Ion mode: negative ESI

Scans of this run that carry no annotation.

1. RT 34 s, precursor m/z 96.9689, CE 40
78.958,100
79.957,11

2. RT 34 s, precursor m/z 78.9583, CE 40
63.961,100
78.958,22

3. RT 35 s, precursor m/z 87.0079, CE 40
59.014,4
87.008,100

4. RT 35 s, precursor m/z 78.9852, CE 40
63.961,100
78.985,15

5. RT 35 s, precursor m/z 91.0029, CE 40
65.068,90
74.010,100
74.921,90

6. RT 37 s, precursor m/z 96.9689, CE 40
78.958,100
79.957,6

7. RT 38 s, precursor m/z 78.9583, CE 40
63.961,100
78.958,36

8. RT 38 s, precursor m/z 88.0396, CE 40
60.008,1
88.039,100

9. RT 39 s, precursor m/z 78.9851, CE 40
63.961,100
78.985,16

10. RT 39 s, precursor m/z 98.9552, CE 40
55.018,2
78.958,2
80.962,7
81.952,2
98.955,100

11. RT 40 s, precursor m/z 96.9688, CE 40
78.958,100
79.957,7

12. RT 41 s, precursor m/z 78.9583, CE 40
63.961,100
78.958,39

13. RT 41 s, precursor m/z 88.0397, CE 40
59.013,1
88.039,100

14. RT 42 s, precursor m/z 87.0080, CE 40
63.427,3
87.008,100

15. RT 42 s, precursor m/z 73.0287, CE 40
72.992,14
73.029,100

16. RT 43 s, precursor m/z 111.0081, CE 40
64.969,6
67.018,12
79.957,5
95.934,100
111.006,10

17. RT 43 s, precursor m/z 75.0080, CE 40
72.992,5
75.008,100

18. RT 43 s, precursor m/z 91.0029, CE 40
90.933,17
91.028,100

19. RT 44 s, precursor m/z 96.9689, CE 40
78.958,100
79.957,9

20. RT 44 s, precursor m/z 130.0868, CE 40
88.040,4
130.086,100

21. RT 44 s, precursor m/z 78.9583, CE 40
63.961,100
78.958,45

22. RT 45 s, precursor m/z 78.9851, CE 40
63.961,100
78.985,15

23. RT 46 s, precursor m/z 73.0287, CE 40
72.992,9
73.029,100

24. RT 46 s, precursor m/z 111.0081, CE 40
64.969,7
67.018,13
79.957,5
95.934,100
111.007,12

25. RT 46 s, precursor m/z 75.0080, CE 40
72.992,5
75.008,100

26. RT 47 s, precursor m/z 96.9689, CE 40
78.958,100
79.957,12

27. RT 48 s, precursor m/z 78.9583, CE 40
63.961,100
78.958,32

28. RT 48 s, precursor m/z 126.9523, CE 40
63.962,5
79.956,99
80.964,100
126.952,92

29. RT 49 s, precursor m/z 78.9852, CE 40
63.961,100
78.985,15

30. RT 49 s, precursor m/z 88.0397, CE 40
60.009,1
88.039,100
